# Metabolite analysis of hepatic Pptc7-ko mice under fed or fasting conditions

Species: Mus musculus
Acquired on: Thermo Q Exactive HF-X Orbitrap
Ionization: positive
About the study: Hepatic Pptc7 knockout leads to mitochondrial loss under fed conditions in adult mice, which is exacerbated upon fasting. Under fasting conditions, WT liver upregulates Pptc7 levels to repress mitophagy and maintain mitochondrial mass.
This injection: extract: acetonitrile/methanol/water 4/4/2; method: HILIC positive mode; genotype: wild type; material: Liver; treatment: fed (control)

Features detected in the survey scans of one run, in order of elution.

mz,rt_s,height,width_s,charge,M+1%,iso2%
862.629,422,1.7e6,6,1,60,-
818.603,422,1.3e6,7,-,-,-
790.572,422,1.2e6,6,1,47,-
872.555,422,1.1e6,5,-,-,-
848.613,422,1.1e6,6,1,57,-
839.630,422,1.0e6,7,-,-,-
878.568,422,8.4e5,5,-,-,-
827.537,422,7.3e5,10,-,-,-
651.533,422,6.6e5,6,-,-,-
805.052,422,6.1e5,7,1,70,-
876.552,422,5.9e5,9,-,-,-
817.050,422,4.7e5,5,-,-,-
141.138,422,4.4e5,9,-,-,-
816.589,422,4.0e5,5,-,-,-
306.263,422,3.5e5,9,-,-,-
766.572,423,1.1e6,6,1,53,-
157.133,423,6.9e5,9,-,-,-
391.331,423,6.0e5,8,-,-,-
826.533,424,1.5e6,12,-,-,-
816.548,424,5.6e5,9,-,-,-
623.500,424,3.8e5,4,-,-,-
824.616,425,1.2e6,6,1,57,-
821.527,425,1.1e6,10,-,-,-
792.588,425,1.1e6,8,1,61,-
777.233,425,3.8e5,4,-,-,-
205.086,425,3.3e5,8,-,-,-
98.984,425,3.3e5,3,-,-,-
802.535,425,3.0e6,10,1,51,-
838.628,425,2.8e6,6,-,-,-
794.566,425,2.4e6,11,1,49,-
792.552,425,2.1e6,8,1,70,-
794.603,425,2.0e6,8,1,72,-
769.556,425,1.3e6,10,-,-,-
848.553,425,9.4e5,7,-,-,-
363.300,425,8.3e5,11,-,-,-
817.553,425,6.3e5,9,-,-,-
873.558,425,5.1e5,7,-,-,-
842.562,425,5.1e5,8,-,-,-
819.608,425,5.0e5,6,-,-,-
599.503,426,1.8e6,4,1,49,-
